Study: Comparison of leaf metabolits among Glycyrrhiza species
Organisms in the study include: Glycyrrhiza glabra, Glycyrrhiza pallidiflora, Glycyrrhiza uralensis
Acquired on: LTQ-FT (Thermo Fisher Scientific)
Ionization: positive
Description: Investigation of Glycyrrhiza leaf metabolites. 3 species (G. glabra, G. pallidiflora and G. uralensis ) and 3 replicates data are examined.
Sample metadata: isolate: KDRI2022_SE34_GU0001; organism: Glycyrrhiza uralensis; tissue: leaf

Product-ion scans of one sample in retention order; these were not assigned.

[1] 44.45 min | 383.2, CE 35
strong (>30%): 259.1 327.2
medium (5-30%): 191.1 271.1 315.3
weak (<5%): 205.2 313.2

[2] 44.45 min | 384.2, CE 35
strong (>30%): 328.1
medium (5-30%): 259.1 260.1 271.2 272.2 316.2 327.2
weak (<5%): 191.1 192.2 206.2 310.3 314.2 315.2 342.2

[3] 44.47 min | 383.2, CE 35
strong (>30%): 259.1 327.2
medium (5-30%): 191.1 271.2 315.2
weak (<5%): 205.2 313.3

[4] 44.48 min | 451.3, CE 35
strong (>30%): 327.1 383.1 395.2
medium (5-30%): 257.1 259.1 271.2 325.2 339.2 381.2

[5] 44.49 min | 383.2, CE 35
strong (>30%): 259.2 327.2
medium (5-30%): 191.1 271.1 315.2
weak (<5%): 205.1 313.2

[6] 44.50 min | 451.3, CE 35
strong (>30%): 327.2 383.2 395.2
medium (5-30%): 257.2 259.2 271.1 325.3 339.2 381.2

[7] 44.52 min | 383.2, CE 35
strong (>30%): 327.2
medium (5-30%): 191.2 259.1 271.1 315.2
weak (<5%): 205.2 313.2

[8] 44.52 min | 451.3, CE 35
strong (>30%): 327.2 383.3 395.2
medium (5-30%): 257.1 259.1 271.2 325.2 339.1 381.1
weak (<5%): 382.7

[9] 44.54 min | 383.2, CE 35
strong (>30%): 327.2
medium (5-30%): 191.1 259.1 271.1 315.2
weak (<5%): 205.2 313.2

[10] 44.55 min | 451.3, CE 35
strong (>30%): 327.2 383.1 395.2
medium (5-30%): 257.1 259.1 271.1 325.2 339.2 381.2

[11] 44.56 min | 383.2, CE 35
strong (>30%): 327.1
medium (5-30%): 191.2 259.1 271.1 315.2
weak (<5%): 205.2 313.2

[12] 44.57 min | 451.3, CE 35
strong (>30%): 327.2 383.1 395.2
medium (5-30%): 257.1 259.2 271.1 325.3 339.3 381.2

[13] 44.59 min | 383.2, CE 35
strong (>30%): 327.2
medium (5-30%): 191.2 259.1 271.2 315.2
weak (<5%): 205.1

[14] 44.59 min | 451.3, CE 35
strong (>30%): 327.1 383.1 395.2
medium (5-30%): 257.1 259.2 271.2 325.2 339.2 381.1

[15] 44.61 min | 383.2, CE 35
strong (>30%): 327.2
medium (5-30%): 191.1 259.2 271.1 315.2
weak (<5%): 205.2

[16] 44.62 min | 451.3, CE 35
strong (>30%): 327.1 383.1 395.2
medium (5-30%): 257.2 259.2 271.2 325.2 339.2 381.2
weak (<5%): 283.2

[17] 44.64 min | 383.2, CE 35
strong (>30%): 327.2
medium (5-30%): 259.1 271.2 315.3
weak (<5%): 191.2 205.2

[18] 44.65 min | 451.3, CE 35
strong (>30%): 327.1 395.2
medium (5-30%): 257.1 259.2 271.2 325.2 339.2 381.2 383.3
weak (<5%): 283.2 353.3 409.3

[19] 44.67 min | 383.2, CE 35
strong (>30%): 327.2
medium (5-30%): 259.1 271.1 315.2
weak (<5%): 191.1 205.2

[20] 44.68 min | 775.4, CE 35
strong (>30%): 465.3 551.3
medium (5-30%): 453.3 677.4
weak (<5%): 439.2 552.3 613.5 663.4

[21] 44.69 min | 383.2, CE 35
strong (>30%): 327.2
medium (5-30%): 259.1 271.2 315.2
weak (<5%): 191.1 205.1

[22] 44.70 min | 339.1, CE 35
strong (>30%): 283.1

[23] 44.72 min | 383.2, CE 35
strong (>30%): 327.2
medium (5-30%): 259.2 271.2 315.2
weak (<5%): 191.2 205.2

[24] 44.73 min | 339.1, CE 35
strong (>30%): 283.1

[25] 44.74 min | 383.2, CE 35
strong (>30%): 327.2
medium (5-30%): 259.1 271.2 315.2
weak (<5%): 191.1 205.1

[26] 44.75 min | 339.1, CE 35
strong (>30%): 283.1

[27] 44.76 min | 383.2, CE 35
strong (>30%): 327.1
medium (5-30%): 259.1 271.1 315.2
weak (<5%): 191.1 205.3

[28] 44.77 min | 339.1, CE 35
strong (>30%): 283.1

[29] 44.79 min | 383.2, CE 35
strong (>30%): 327.2
medium (5-30%): 259.1 271.2 315.2
weak (<5%): 191.1 205.2

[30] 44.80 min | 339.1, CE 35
strong (>30%): 283.1

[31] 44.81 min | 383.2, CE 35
strong (>30%): 327.2
medium (5-30%): 259.1 271.1 315.2
weak (<5%): 191.2 205.2

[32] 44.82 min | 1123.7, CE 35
strong (>30%): 1065.6
medium (5-30%): 994.6 1105.7
weak (<5%): 1037.6 1066.7 1095.7

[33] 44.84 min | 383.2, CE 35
strong (>30%): 327.2
medium (5-30%): 259.1 271.1 315.2
weak (<5%): 191.2 205.2

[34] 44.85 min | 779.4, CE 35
strong (>30%): 651.3 705.3 761.3
medium (5-30%): 323.2 341.3 379.3 397.3 467.3 468.2 469.3 553.4 554.4 581.2 649.2 667.3 692.6 693.4 707.3 722.5 723.2 733.5 760.5

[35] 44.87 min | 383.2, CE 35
strong (>30%): 327.2
medium (5-30%): 259.2 271.2 315.2
weak (<5%): 191.1 205.2

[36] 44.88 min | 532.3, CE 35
strong (>30%): 476.1 505.4 514.3
medium (5-30%): 283.2 320.3 371.2 396.3 419.3 426.2 433.2 447.3 458.3 460.5 474.1 477.2 487.5 489.2 490.2 504.4 515.4 516.2 517.2

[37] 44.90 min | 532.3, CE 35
strong (>30%): 353.3 384.1 401.2 410.4 447.5 460.6 473.3 476.3 487.2 489.6 497.1 504.6 505.4 514.1 517.2
medium (5-30%): 241.5 350.2 378.4 397.1 474.7 477.3 515.1

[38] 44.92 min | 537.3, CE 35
strong (>30%): 203.1 259.2 375.3
medium (5-30%): 185.2 357.4 429.3 481.4 519.3
weak (<5%): 376.5

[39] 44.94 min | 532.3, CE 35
strong (>30%): 353.2 447.2 476.2 487.4 504.5 505.4 514.7
medium (5-30%): 197.2 251.2 252.3 352.5 355.1 380.4 416.2 457.2 464.3 473.1 477.2 497.3 501.3 512.1 517.3

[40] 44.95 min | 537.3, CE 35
strong (>30%): 203.1 259.2 375.3
medium (5-30%): 185.0 481.5 519.4
weak (<5%): 204.1 357.2 429.2 430.4

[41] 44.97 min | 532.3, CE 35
strong (>30%): 353.1 447.3 461.3 503.8 505.5 514.2
medium (5-30%): 239.2 297.5 321.0 347.2 349.1 395.0 445.2 446.3 458.3 473.4 477.1 486.6 487.4 504.7 515.3 521.4

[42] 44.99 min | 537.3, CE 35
strong (>30%): 185.1 203.1 259.2 375.4
medium (5-30%): 357.4 429.4 481.3 519.3

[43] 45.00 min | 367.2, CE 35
strong (>30%): 311.2
medium (5-30%): 241.2 243.2 255.1 299.2
weak (<5%): 297.2 325.2

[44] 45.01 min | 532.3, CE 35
strong (>30%): 401.2 446.5 447.3 458.2 461.3 473.4 475.0 476.3 477.3 504.5 505.5 514.0 514.8
medium (5-30%): 259.1 335.2 353.2 357.1 410.2 472.2 489.3 491.8 503.1

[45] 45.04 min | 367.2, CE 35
strong (>30%): 311.2
medium (5-30%): 243.2 255.1 299.2
weak (<5%): 241.1 325.2

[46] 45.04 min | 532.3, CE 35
strong (>30%): 306.5 447.4 448.4 460.2 473.4 477.6 504.8 505.5 514.1 514.7 515.3 518.0
medium (5-30%): 215.1 279.1 283.3 340.1 371.3 404.1 419.3 458.4 475.6 489.4

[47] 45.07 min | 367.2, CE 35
strong (>30%): 311.2
medium (5-30%): 255.2 299.2
weak (<5%): 175.1 243.2

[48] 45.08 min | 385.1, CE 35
strong (>30%): 329.1
weak (<5%): 317.2

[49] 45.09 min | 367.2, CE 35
strong (>30%): 311.2
medium (5-30%): 299.2
weak (<5%): 175.1 243.2 255.1

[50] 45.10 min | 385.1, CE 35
strong (>30%): 329.1
weak (<5%): 317.2

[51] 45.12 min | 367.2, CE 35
strong (>30%): 311.2
medium (5-30%): 299.3
weak (<5%): 175.2

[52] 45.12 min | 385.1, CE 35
strong (>30%): 329.1
medium (5-30%): 317.1

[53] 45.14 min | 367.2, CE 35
strong (>30%): 311.2
weak (<5%): 175.2 299.2

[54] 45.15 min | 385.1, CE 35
strong (>30%): 329.1
medium (5-30%): 317.1

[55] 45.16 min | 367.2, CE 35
strong (>30%): 311.2
medium (5-30%): 299.2
weak (<5%): 175.1

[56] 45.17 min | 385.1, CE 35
strong (>30%): 329.1
medium (5-30%): 317.2

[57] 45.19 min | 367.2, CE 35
strong (>30%): 311.2
weak (<5%): 175.1 299.3

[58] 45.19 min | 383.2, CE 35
strong (>30%): 327.2
medium (5-30%): 259.1 271.1 315.2
weak (<5%): 191.1 205.2

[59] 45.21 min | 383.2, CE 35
strong (>30%): 327.2
medium (5-30%): 259.1 271.1 315.2
weak (<5%): 191.2 205.2

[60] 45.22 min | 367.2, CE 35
strong (>30%): 311.1
medium (5-30%): 299.2
weak (<5%): 175.2

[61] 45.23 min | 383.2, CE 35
strong (>30%): 327.2
medium (5-30%): 259.1 271.1 315.2
weak (<5%): 191.1 205.2

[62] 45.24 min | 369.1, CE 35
strong (>30%): 313.1

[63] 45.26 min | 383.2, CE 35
strong (>30%): 327.2
medium (5-30%): 259.1 271.1 315.3
weak (<5%): 191.1 205.2
